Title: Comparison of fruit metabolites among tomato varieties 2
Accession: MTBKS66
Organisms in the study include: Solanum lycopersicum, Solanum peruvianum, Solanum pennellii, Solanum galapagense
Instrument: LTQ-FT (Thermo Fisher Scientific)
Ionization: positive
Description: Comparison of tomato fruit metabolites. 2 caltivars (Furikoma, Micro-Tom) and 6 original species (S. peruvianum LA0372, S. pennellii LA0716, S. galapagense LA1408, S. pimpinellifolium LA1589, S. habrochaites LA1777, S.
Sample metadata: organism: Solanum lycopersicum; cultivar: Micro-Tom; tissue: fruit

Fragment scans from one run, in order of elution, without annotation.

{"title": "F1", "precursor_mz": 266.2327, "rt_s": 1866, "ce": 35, "peaks": {"136.1232": 174,"138.0623": 384,"166.0104": 718,"167.1070": 539,"173.9186": 811,"195.0034": 610,"202.0059": 6104,"210.2414": 205,"222.8647": 333,"225.0964": 287,"234.0908": 175,"237.9667": 10000,"239.0713": 168,"246.2969": 115,"248.2353": 643,"249.1467": 513,"250.9650": 155,"257.8204": 191}}

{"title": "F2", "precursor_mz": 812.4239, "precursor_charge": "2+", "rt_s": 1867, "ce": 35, "peaks": {"666.2217": 663,"667.1784": 1215,"672.5460": 288,"680.5475": 3804,"681.4759": 3767,"692.0988": 195,"723.0217": 821,"723.9988": 1202,"728.2224": 204,"729.1606": 501,"737.0363": 6074,"737.9401": 10000,"739.0349": 186,"789.4798": 3269,"794.5906": 1534,"802.7961": 369,"995.2673": 333,"996.2891": 368,"1066.1401": 589,"1067.4302": 709,"1068.4406": 393,"1164.6378": 296,"1165.5295": 940,"1166.5192": 1191,"1167.4435": 1077,"1222.4348": 425,"1223.4971": 394,"1224.5669": 447}}

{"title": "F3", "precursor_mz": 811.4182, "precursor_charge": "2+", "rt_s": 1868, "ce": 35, "peaks": {"308.2690": 344,"456.2121": 164,"666.1379": 1075,"666.8611": 592,"680.2141": 4470,"680.9592": 1545,"714.4177": 151,"722.7576": 1575,"723.6213": 243,"728.0151": 546,"736.7635": 10000,"737.4764": 4048,"788.5561": 2766,"789.4789": 160,"793.8129": 929,"794.6145": 269,"802.1609": 676,"994.4460": 290,"995.4763": 339,"1065.3932": 303,"1066.4528": 958,"1067.4343": 260,"1164.5597": 997,"1165.5552": 2000,"1166.5288": 585,"1221.5386": 411,"1222.4617": 734,"1223.4653": 224}}

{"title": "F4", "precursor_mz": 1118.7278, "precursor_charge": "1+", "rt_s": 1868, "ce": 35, "peaks": {"637.4750": 2732,"660.2294": 2007,"748.4814": 1963,"776.5728": 2085,"793.8426": 2576,"794.4705": 5278,"798.8486": 1339,"835.5055": 2395,"851.4138": 3779,"854.2098": 1017,"890.1934": 488,"893.1924": 2673,"909.4154": 861,"920.4259": 1578,"956.1543": 10000,"985.9227": 1335,"1042.0547": 2010,"1100.2267": 1207}}

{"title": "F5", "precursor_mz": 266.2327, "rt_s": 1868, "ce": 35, "peaks": {"119.0378": 223,"138.0883": 370,"163.1395": 121,"166.0825": 1088,"166.9849": 745,"174.0883": 372,"195.0056": 537,"202.0445": 6450,"205.0053": 138,"223.2085": 214,"232.2854": 217,"237.9658": 10000,"239.0996": 106,"248.1017": 410,"249.1597": 1392,"258.1350": 240}}

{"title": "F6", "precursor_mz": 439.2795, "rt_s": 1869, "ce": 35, "peaks": {"184.0819": 9429,"185.0541": 244,"293.0708": 128,"313.3872": 1295,"344.7744": 105,"351.0807": 217,"370.2108": 1456,"370.9551": 171,"380.4331": 158,"382.2730": 527,"386.2252": 134,"394.7847": 10000,"395.4320": 2010,"421.3774": 348,"422.2741": 145,"430.3282": 621}}

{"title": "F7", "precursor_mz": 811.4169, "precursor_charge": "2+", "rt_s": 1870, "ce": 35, "peaks": {"308.2606": 309,"439.3009": 140,"456.1979": 149,"538.3741": 166,"666.3879": 848,"671.7027": 173,"680.2316": 3650,"680.9829": 1648,"722.7509": 1093,"723.4185": 427,"728.0359": 431,"736.8932": 10000,"737.8591": 377,"788.5489": 1477,"793.1989": 289,"793.8550": 493,"794.5202": 150,"802.1174": 290,"994.4226": 136,"995.4733": 156,"1065.4547": 351,"1066.4727": 495,"1164.4554": 707,"1165.5229": 1575,"1166.4966": 634,"1221.7701": 357,"1222.5703": 409,"1223.5326": 404}}

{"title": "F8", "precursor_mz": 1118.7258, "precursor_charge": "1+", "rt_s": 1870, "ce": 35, "peaks": {"573.9705": 9521,"637.2134": 2120,"648.3643": 3655,"655.4982": 10000,"662.4650": 8296,"671.5486": 3867,"794.3026": 8955,"872.3687": 1681,"938.6553": 4011,"956.3263": 5591,"1033.8585": 2095,"1087.1875": 2128,"1100.3938": 2515}}

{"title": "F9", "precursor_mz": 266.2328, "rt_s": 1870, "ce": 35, "peaks": {"136.1039": 273,"138.0544": 268,"150.8793": 126,"166.1200": 1005,"167.1913": 695,"174.0372": 712,"174.8653": 191,"195.0926": 825,"202.0333": 4578,"203.1679": 444,"219.8448": 119,"221.0765": 271,"222.1457": 213,"222.9246": 527,"224.9766": 120,"238.0117": 10000,"239.0366": 423,"248.1376": 413,"249.2216": 1158,"251.0663": 120}}

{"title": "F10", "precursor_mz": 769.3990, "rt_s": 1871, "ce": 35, "peaks": {"241.2788": 1249,"271.3420": 1550,"289.3321": 2034,"365.2707": 1819,"375.9877": 1840,"389.8753": 2124,"410.9094": 2964,"413.0700": 1239,"439.3230": 1381,"463.5432": 1698,"497.3664": 2042,"521.1622": 1151,"543.5021": 1119,"561.4562": 1272,"562.6497": 5400,"571.5217": 5259,"589.4948": 1434,"607.2570": 4702,"633.3134": 1567,"642.0381": 1271,"651.1473": 1678,"695.1924": 3440,"697.3746": 1204,"715.0556": 1312,"723.2961": 1631,"733.4260": 10000,"742.9586": 2452,"751.1249": 7495}}

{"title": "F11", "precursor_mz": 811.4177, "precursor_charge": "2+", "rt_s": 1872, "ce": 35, "peaks": {"308.2729": 224,"456.2673": 148,"538.2667": 119,"665.7739": 367,"666.4868": 927,"679.8741": 1155,"680.5204": 3787,"681.4626": 379,"722.9282": 1410,"728.1182": 515,"736.9048": 10000,"737.9115": 516,"788.3339": 1190,"788.9425": 456,"793.7037": 1075,"794.4860": 246,"802.1844": 320,"994.4190": 167,"995.4102": 255,"1065.4139": 330,"1066.4753": 579,"1067.4229": 155,"1164.5461": 703,"1165.5294": 1242,"1166.4617": 410,"1221.5021": 144,"1222.5391": 651,"1223.4391": 153}}

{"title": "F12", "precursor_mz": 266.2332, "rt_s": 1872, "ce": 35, "peaks": {"118.9223": 284,"136.1069": 137,"138.1363": 506,"166.0860": 730,"167.1576": 544,"168.1686": 220,"174.0153": 506,"194.8463": 240,"202.0631": 4973,"203.1873": 129,"220.0560": 160,"223.0748": 233,"225.1537": 117,"230.2821": 137,"236.0797": 197,"238.0250": 10000,"239.1473": 430,"249.0257": 934}}

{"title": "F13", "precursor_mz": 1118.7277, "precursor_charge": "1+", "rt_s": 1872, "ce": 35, "peaks": {"429.7131": 717,"557.7065": 1003,"561.2759": 1659,"671.3563": 1660,"719.3258": 2700,"730.3863": 3022,"792.4872": 1076,"794.6639": 2086,"818.0710": 4568,"838.6271": 2939,"854.2677": 1230,"938.3246": 2091,"956.0768": 10000,"1045.3738": 2329,"1049.8140": 586,"1081.7762": 624}}

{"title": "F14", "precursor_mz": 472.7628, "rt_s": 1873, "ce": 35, "peaks": {"156.1448": 329,"184.1395": 10000,"185.1317": 186,"390.4256": 310,"391.3584": 153,"395.2299": 674,"406.3390": 279,"412.4435": 1246,"413.4038": 332,"418.2996": 137,"425.0497": 101,"428.2422": 2402,"428.9647": 291,"436.0731": 100,"442.0460": 260,"449.1733": 734,"455.3630": 188,"462.9336": 169,"463.6786": 145}}

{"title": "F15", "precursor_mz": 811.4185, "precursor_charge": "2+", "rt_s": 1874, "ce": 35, "peaks": {"308.2726": 243,"538.1874": 139,"666.1914": 1136,"666.9808": 284,"671.9955": 135,"680.3723": 5532,"681.3485": 415,"722.5075": 240,"723.1121": 1025,"728.1006": 605,"728.8829": 144,"736.8192": 10000,"737.4714": 1938,"738.0754": 242,"788.4708": 1648,"789.4996": 159,"793.7988": 760,"802.0137": 244,"994.4514": 138,"995.3489": 258,"1065.4841": 331,"1066.4286": 775,"1067.4897": 138,"1164.4948": 675,"1165.4932": 1804,"1166.5889": 649,"1221.3621": 185,"1222.4619": 540}}

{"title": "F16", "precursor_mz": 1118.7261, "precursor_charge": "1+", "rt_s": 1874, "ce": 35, "peaks": {"519.4045": 1433,"535.5461": 1711,"543.4170": 2437,"615.4761": 1119,"648.5917": 3813,"671.4467": 3115,"758.5886": 594,"775.2939": 2400,"794.2205": 5601,"823.6628": 1298,"956.2740": 10000,"971.5415": 4053,"989.3673": 872,"997.0483": 1298,"1064.2596": 1656,"1068.6138": 2764,"1074.5532": 2047,"1087.1990": 3472}}

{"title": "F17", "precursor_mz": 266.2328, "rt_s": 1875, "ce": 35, "peaks": {"138.1344": 266,"166.0836": 1135,"167.0925": 593,"173.9840": 540,"175.0228": 205,"179.0038": 101,"195.1839": 421,"199.2163": 164,"202.0383": 5029,"203.0108": 157,"221.9693": 126,"222.9371": 327,"237.9613": 10000,"238.9864": 417,"248.2904": 1125,"249.1473": 2450,"249.9833": 117}}

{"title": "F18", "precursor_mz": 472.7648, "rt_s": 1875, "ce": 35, "peaks": {"156.1908": 345,"166.1070": 220,"184.0590": 10000,"185.1780": 305,"289.7870": 121,"313.3325": 420,"353.6910": 124,"360.1503": 117,"381.0628": 199,"395.3215": 561,"395.9603": 139,"406.2568": 424,"406.9507": 161,"412.3950": 1331,"428.5066": 1274,"431.2505": 233,"441.4539": 122,"449.1336": 588,"450.7650": 406,"454.3917": 142,"455.4336": 195,"463.8213": 153}}

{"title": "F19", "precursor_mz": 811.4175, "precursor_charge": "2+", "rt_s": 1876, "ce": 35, "peaks": {"308.1630": 175,"439.0774": 250,"626.3892": 180,"666.3830": 1078,"667.2433": 187,"680.2097": 5156,"680.9493": 1503,"722.7546": 1456,"723.5306": 564,"728.2269": 751,"736.8018": 10000,"737.5540": 2595,"788.2798": 1490,"789.0481": 716,"793.6381": 966,"794.2889": 193,"801.9892": 591,"994.4009": 288,"995.3997": 509,"1065.5664": 292,"1066.5085": 764,"1164.5984": 638,"1165.5061": 1791,"1166.4635": 597,"1221.4492": 287,"1222.5078": 769,"1223.6150": 301,"1359.6609": 289}}

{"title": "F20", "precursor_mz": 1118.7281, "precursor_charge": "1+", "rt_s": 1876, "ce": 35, "peaks": {"479.2354": 1304,"491.8979": 421,"493.3820": 1417,"567.8898": 2847,"577.3964": 630,"585.6448": 1215,"613.0704": 674,"639.5442": 1794,"696.3667": 459,"758.2823": 867,"794.4075": 3784,"826.9712": 1821,"938.0552": 3318,"956.2428": 10000,"1068.7273": 1616,"1074.5553": 1084,"1099.8119": 2852}}

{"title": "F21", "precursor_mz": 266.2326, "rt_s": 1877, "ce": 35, "peaks": {"119.0894": 277,"136.0671": 158,"138.0553": 117,"149.0179": 131,"166.0096": 1216,"167.0601": 509,"174.0649": 815,"174.9804": 218,"193.0064": 142,"197.0111": 220,"201.9296": 5054,"203.0708": 219,"205.8557": 145,"222.9767": 300,"230.2458": 131,"232.2271": 152,"237.9393": 10000,"238.9021": 169,"246.1092": 139,"248.1802": 384,"249.0998": 1114,"250.9237": 168,"257.0016": 125,"258.1491": 247}}

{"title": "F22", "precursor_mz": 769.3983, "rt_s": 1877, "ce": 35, "peaks": {"287.1639": 1086,"291.2672": 1852,"339.2124": 1600,"353.2352": 1000,"360.7326": 789,"367.3842": 766,"375.1573": 982,"382.4290": 894,"395.2176": 928,"463.3637": 2932,"499.2018": 2188,"506.9028": 1750,"531.6940": 1981,"541.3583": 1092,"571.4814": 798,"589.2456": 1837,"607.4182": 9395,"639.0141": 2299,"653.5237": 811,"656.3636": 810,"665.9888": 1222,"677.3781": 994,"695.3209": 1509,"701.4958": 1571,"715.1176": 2976,"733.0524": 5991,"740.3216": 2253,"751.3853": 10000}}

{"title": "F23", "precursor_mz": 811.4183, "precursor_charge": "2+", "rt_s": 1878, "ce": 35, "peaks": {"439.1208": 159,"456.2247": 189,"666.2972": 1409,"666.9785": 590,"680.2070": 4902,"681.0511": 1796,"722.7736": 1105,"723.3873": 657,"727.9879": 482,"736.7672": 10000,"737.4919": 3213,"788.3245": 1837,"788.9936": 856,"793.6927": 928,"794.5796": 325,"802.0432": 188,"994.6768": 258,"995.4676": 421,"1065.5308": 588,"1066.4631": 626,"1067.5099": 224,"1164.6438": 932,"1165.5750": 1716,"1166.6359": 432,"1221.6725": 424,"1222.5750": 624,"1223.6073": 398,"1359.5524": 170}}

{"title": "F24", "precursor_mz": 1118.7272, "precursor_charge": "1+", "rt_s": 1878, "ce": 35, "peaks": {"397.3934": 729,"421.2999": 608,"490.9927": 2075,"611.2861": 2754,"624.3263": 1091,"655.6757": 2512,"663.5015": 1036,"731.2879": 2874,"776.4696": 5312,"794.2972": 10000,"938.2644": 5698,"956.0057": 4089,"956.6124": 2576,"1100.3868": 6279}}

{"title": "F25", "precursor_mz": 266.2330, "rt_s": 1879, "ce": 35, "peaks": {"138.0240": 151,"166.0889": 630,"167.0932": 557,"173.9814": 794,"195.2066": 708,"198.2262": 111,"201.9959": 3933,"220.1496": 201,"222.9052": 279,"230.1454": 245,"237.9400": 10000,"239.0432": 576,"248.2341": 352,"249.2020": 1302,"250.1745": 101,"250.9682": 113}}

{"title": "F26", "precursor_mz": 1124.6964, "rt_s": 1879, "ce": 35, "peaks": {"863.8214": 163,"864.6161": 195,"899.6012": 157,"949.5450": 136,"994.7004": 269,"995.6649": 695,"1038.6409": 363,"1062.7185": 203,"1065.7457": 1343,"1066.6462": 10000,"1067.5360": 485,"1096.6836": 393,"1105.6523": 290,"1106.6266": 2422,"1107.4752": 130}}

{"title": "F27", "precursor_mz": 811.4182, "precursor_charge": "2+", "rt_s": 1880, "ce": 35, "peaks": {"308.2164": 240,"666.2171": 1261,"667.0667": 286,"672.0249": 187,"680.0084": 2146,"680.7116": 4822,"722.8228": 1166,"723.6410": 496,"728.1786": 464,"736.4112": 2290,"737.1731": 10000,"780.6473": 205,"788.3793": 1779,"789.1793": 515,"793.6539": 1047,"794.4916": 218,"801.9717": 359,"994.4276": 278,"995.4907": 405,"1065.4097": 516,"1066.4061": 862,"1067.3584": 257,"1164.5027": 843,"1165.5303": 2180,"1166.5122": 631,"1221.4534": 286,"1222.5027": 715,"1223.5374": 214}}

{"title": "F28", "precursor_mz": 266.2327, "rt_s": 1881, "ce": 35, "peaks": {"93.0038": 163,"119.1453": 386,"138.0494": 436,"166.1272": 1255,"166.9679": 775,"173.9953": 341,"174.9653": 148,"190.2154": 131,"195.1740": 233,"202.0051": 5786,"202.9986": 464,"221.2197": 143,"223.1112": 117,"224.2100": 240,"238.0350": 10000,"239.0274": 303,"244.1796": 194,"248.1844": 740,"249.1925": 1024,"256.8199": 296,"258.1370": 585}}

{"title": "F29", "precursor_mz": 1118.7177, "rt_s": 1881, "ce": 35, "peaks": {"655.3051": 1049,"656.7401": 887,"681.6201": 289,"687.5264": 362,"696.2904": 549,"705.3893": 387,"776.6315": 596,"794.3888": 3442,"797.8790": 456,"816.8314": 572,"818.3645": 417,"884.5334": 650,"902.3083": 1788,"920.8324": 803,"956.2631": 10000,"1005.1205": 833,"1019.9678": 423,"1068.2550": 530,"1080.6973": 650,"1100.1584": 1324}}

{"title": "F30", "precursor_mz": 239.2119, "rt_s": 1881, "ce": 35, "peaks": {"79.0927": 2957,"111.0447": 1715,"131.0076": 1786,"133.1157": 4695,"137.0721": 1134,"140.0884": 2156,"143.0785": 2725,"153.1909": 668,"168.0910": 5723,"171.1651": 972,"177.1911": 4089,"179.1613": 4485,"182.2272": 1575,"195.0707": 3628,"197.2220": 3428,"197.8994": 2450,"202.0068": 1844,"203.1000": 5103,"204.0275": 5518,"208.8015": 2927,"212.0564": 1931,"213.1931": 3196,"221.0310": 5083,"229.7785": 10000}}

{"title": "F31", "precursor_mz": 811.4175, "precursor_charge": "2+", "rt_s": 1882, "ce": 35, "peaks": {"538.3313": 253,"666.1683": 958,"666.9811": 190,"672.1433": 142,"680.2005": 4143,"680.9037": 1541,"722.8923": 1295,"728.0861": 555,"736.9485": 10000,"737.9321": 531,"780.4807": 152,"788.4833": 1914,"789.4162": 152,"793.5556": 1201,"794.5372": 217,"802.0566": 601,"994.3751": 279,"995.4211": 455,"1065.5784": 320,"1066.4988": 509,"1067.5658": 173,"1137.5686": 153,"1164.5085": 619,"1165.4927": 1398,"1166.5446": 588,"1221.6754": 397,"1222.6116": 742,"1223.6116": 269}}

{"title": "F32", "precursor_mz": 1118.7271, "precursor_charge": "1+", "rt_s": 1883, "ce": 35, "peaks": {"576.3582": 168,"581.2755": 158,"593.0422": 322,"669.6194": 371,"673.2697": 285,"682.4130": 139,"705.4531": 223,"739.9769": 275,"758.4156": 187,"776.5658": 1702,"794.4677": 5830,"818.6899": 328,"860.2706": 214,"920.4415": 670,"938.6801": 197,"956.2821": 10000,"958.4283": 334,"1030.6240": 468,"1037.3225": 412,"1091.8770": 177}}

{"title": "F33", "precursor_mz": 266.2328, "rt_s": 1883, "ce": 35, "peaks": {"119.1599": 121,"136.0811": 125,"138.0664": 297,"166.1374": 960,"167.1815": 347,"174.0606": 710,"195.1602": 160,"202.0083": 5679,"203.0710": 188,"222.9887": 703,"225.2001": 100,"230.1592": 129,"237.9896": 10000,"248.0992": 765,"249.0587": 1743,"250.0782": 201,"250.9531": 433,"258.2269": 107}}

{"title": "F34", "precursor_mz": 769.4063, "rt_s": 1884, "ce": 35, "peaks": {"239.1473": 728,"251.0388": 858,"261.3164": 627,"268.9276": 1075,"337.3789": 781,"413.3618": 1146,"439.2134": 1113,"463.3242": 640,"511.0775": 1433,"553.3765": 770,"557.6028": 627,"571.3083": 1331,"572.5375": 563,"576.5264": 2377,"589.1751": 3101,"607.4531": 6133,"623.2226": 1162,"631.5610": 526,"639.9542": 555,"650.4175": 856,"680.2059": 876,"688.3637": 1113,"694.4897": 2930,"715.2552": 706,"733.4427": 2144,"735.2430": 567,"750.4155": 3665,"751.4771": 10000}}

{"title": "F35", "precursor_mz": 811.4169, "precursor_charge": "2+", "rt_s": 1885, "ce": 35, "peaks": {"308.3218": 225,"456.2371": 239,"666.4316": 2002,"672.0148": 295,"680.2438": 5518,"681.0277": 1915,"723.0072": 2217,"728.1785": 543,"728.8253": 238,"736.6988": 10000,"737.4707": 4016,"788.5521": 2715,"789.4453": 314,"793.2126": 450,"794.0419": 1204,"801.9166": 712,"995.3645": 484,"996.4540": 229,"1065.4753": 533,"1066.4957": 980,"1067.3047": 273,"1164.4840": 972,"1165.4531": 2388,"1166.5009": 663,"1221.6675": 550,"1222.5939": 1000,"1223.5222": 356,"1359.5302": 336}}

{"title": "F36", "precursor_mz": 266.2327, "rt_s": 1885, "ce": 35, "peaks": {"119.1098": 310,"166.0541": 792,"167.0832": 597,"174.0164": 629,"178.1272": 114,"195.0732": 633,"201.9892": 5537,"211.2389": 138,"222.9232": 467,"238.0562": 10000,"238.8814": 293,"248.1712": 370,"249.2006": 1719,"251.1219": 231,"258.0327": 253}}

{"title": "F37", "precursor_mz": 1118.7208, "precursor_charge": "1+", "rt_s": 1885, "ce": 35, "peaks": {"464.0986": 122,"481.5437": 233,"575.6342": 134,"673.2299": 237,"705.3976": 480,"741.4465": 118,"776.3689": 815,"783.4031": 108,"793.7487": 1190,"794.4536": 5684,"800.4232": 104,"818.4071": 421,"836.6757": 269,"884.4886": 164,"902.2645": 192,"920.5035": 555,"955.5494": 116,"956.3459": 10000,"1064.4625": 422,"1082.2507": 293,"1090.7703": 120,"1101.5021": 269}}

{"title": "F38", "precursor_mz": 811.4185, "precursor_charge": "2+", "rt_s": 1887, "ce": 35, "peaks": {"308.1654": 165,"439.2759": 154,"456.2789": 135,"666.1252": 1071,"666.9193": 221,"680.2115": 3789,"680.9896": 1026,"722.7650": 988,"723.5281": 393,"728.0805": 497,"736.9203": 10000,"737.9188": 388,"780.0150": 137,"788.3273": 1395,"788.9819": 911,"793.3588": 612,"794.0890": 533,"802.0931": 361,"994.4263": 202,"995.3713": 296,"1065.5383": 374,"1066.5054": 688,"1164.4869": 716,"1165.5092": 1317,"1166.5430": 507,"1221.6167": 268,"1222.5857": 646,"1223.6501": 244}}

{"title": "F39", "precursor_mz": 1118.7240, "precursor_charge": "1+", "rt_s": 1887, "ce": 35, "peaks": {"586.5846": 167,"607.6301": 132,"655.2347": 229,"670.2582": 102,"673.1484": 239,"703.4056": 128,"705.3691": 654,"776.3892": 383,"793.3921": 367,"794.4023": 7471,"817.9872": 206,"858.1200": 140,"884.5090": 754,"902.4169": 598,"920.3322": 681,"938.6526": 207,"944.7034": 199,"956.3191": 10000,"1046.6632": 165,"1064.4775": 623,"1082.2831": 565}}

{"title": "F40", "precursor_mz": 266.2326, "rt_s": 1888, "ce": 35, "peaks": {"95.0537": 249,"109.1310": 116,"120.0417": 107,"138.0181": 191,"166.0188": 1455,"167.1863": 1107,"173.9501": 812,"174.8823": 153,"195.1458": 482,"197.0730": 182,"202.0496": 6978,"203.1449": 125,"220.2307": 150,"221.0806": 422,"222.9158": 496,"224.1057": 108,"229.9000": 284,"238.0257": 10000,"239.0651": 346,"249.2564": 3621,"251.0116": 204,"257.8253": 437}}

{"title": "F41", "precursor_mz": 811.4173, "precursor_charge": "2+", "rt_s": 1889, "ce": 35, "peaks": {"308.2127": 254,"456.2603": 190,"538.3707": 183,"666.1683": 963,"667.0698": 290,"680.2363": 4331,"681.0952": 1553,"722.9981": 1542,"728.2726": 416,"736.8022": 10000,"737.5420": 2343,"788.3785": 1536,"789.0180": 603,"793.6234": 1005,"794.5551": 353,"801.8537": 196,"802.5816": 161,"994.5716": 258,"995.5040": 495,"1065.5656": 556,"1066.4955": 537,"1067.4132": 255,"1164.5564": 835,"1165.5042": 1530,"1166.4899": 405,"1221.4329": 320,"1222.5753": 742,"1223.6603": 244}}

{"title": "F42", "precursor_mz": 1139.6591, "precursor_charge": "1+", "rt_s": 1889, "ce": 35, "peaks": {"914.5958": 157,"1010.4626": 395,"1053.6467": 306,"1081.5103": 10000,"1082.5591": 409,"1111.5968": 207,"1121.5898": 3953,"1122.6122": 169}}

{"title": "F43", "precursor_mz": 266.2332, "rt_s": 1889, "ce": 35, "peaks": {"138.0071": 166,"165.9805": 1356,"167.0634": 514,"174.1068": 578,"175.1771": 264,"195.0584": 184,"202.0427": 4961,"203.1236": 573,"223.1473": 249,"237.9798": 10000,"239.1732": 101,"248.1720": 670,"249.1966": 4670,"251.1540": 212,"257.2042": 111,"257.8316": 478}}

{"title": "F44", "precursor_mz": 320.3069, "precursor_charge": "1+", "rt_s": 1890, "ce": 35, "peaks": {"282.3464": 798,"283.7981": 316,"300.2987": 839,"302.2708": 10000}}

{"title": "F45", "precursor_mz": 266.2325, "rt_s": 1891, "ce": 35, "peaks": {"136.9538": 165,"137.9880": 226,"166.0493": 1349,"167.0784": 556,"174.1040": 828,"195.2514": 385,"202.0659": 4739,"202.9200": 512,"223.0130": 603,"225.2443": 105,"230.2017": 157,"234.8014": 108,"237.9963": 10000,"239.0560": 373,"249.0724": 4810}}

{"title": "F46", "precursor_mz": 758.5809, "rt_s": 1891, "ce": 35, "peaks": {"281.3290": 2400,"340.9937": 1862,"377.0571": 2720,"413.4509": 560,"446.3936": 470,"462.2504": 924,"478.3221": 1748,"496.3901": 10000,"502.3942": 9282,"503.3193": 938,"520.4974": 1075,"522.4359": 2460,"566.3058": 1718,"570.2249": 2213,"573.5800": 8267,"574.2873": 1687,"575.4500": 823,"578.4348": 4502,"596.1132": 5527,"600.8071": 660,"617.5685": 2048,"660.3688": 2903,"692.3661": 1050,"703.9440": 605,"736.2895": 1018,"740.0200": 2374,"741.4930": 3071}}

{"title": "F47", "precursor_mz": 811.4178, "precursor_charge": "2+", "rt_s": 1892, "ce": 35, "peaks": {"308.2357": 163,"456.2523": 156,"666.5419": 1409,"667.4538": 131,"680.4161": 5410,"681.3775": 447,"722.9155": 1531,"727.8936": 256,"728.6848": 257,"736.3732": 1058,"737.0098": 10000,"788.5351": 1865,"789.3767": 215,"793.5926": 762,"794.4514": 159,"801.8986": 229,"802.5287": 135,"994.4522": 191,"995.4617": 325,"1065.5741": 420,"1066.4835": 635,"1067.5106": 210,"1164.5571": 620,"1165.5159": 1976,"1166.5146": 407,"1221.5782": 307,"1222.5690": 784,"1223.4363": 204}}

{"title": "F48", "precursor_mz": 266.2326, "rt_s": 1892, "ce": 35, "peaks": {"91.1178": 101,"119.1164": 149,"138.1182": 340,"159.1858": 141,"166.0455": 700,"167.1252": 898,"168.0132": 211,"173.9977": 762,"175.1730": 316,"195.0819": 552,"202.0556": 5918,"220.0232": 112,"220.9276": 341,"222.9625": 656,"230.8816": 385,"237.9283": 10000,"239.1080": 482,"248.9816": 4954,"251.1522": 309}}

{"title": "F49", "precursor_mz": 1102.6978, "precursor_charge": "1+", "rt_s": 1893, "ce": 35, "peaks": {"339.2751": 544,"358.3395": 383,"392.3097": 460,"485.2817": 1547,"486.2659": 1984,"504.3679": 354,"598.5203": 420,"599.2777": 345,"607.3596": 672,"608.2740": 596,"632.8574": 385,"647.3922": 2056,"648.3551": 1776,"665.2642": 5474,"666.2411": 10000,"745.4716": 363,"746.4078": 676,"835.5732": 381,"891.7449": 554,"892.6327": 1128,"893.5017": 380,"971.5148": 845,"988.7549": 363,"989.5505": 663,"1044.0391": 1260,"1044.6738": 1075,"1074.4492": 538,"1084.5288": 4209}}

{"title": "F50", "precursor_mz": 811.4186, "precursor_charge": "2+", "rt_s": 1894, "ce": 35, "peaks": {"308.2280": 310,"456.2724": 184,"666.2659": 1381,"666.9151": 345,"672.0764": 218,"680.2299": 5903,"681.0007": 2159,"722.8669": 1838,"723.5340": 380,"727.7303": 486,"728.4399": 399,"736.7829": 10000,"737.4769": 3289,"788.4323": 2134,"789.0425": 901,"793.7046": 1322,"794.5019": 215,"802.1132": 385,"995.4763": 480,"1065.3625": 512,"1066.4769": 882,"1067.6313": 187,"1164.4946": 649,"1165.5610": 2009,"1166.5713": 643,"1221.7161": 397,"1222.5461": 1071,"1223.5505": 226}}

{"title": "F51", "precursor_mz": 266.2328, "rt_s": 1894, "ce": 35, "peaks": {"108.0401": 103,"138.1433": 205,"149.0795": 121,"166.1135": 1054,"167.0580": 243,"173.9855": 1064,"195.0618": 246,"202.0300": 5249,"203.0606": 274,"206.1424": 159,"220.0560": 124,"221.0867": 193,"222.8706": 251,"225.2596": 140,"229.9115": 186,"237.9635": 10000,"238.8121": 223,"247.8580": 283,"249.1034": 2051,"251.1797": 188,"257.9722": 236}}
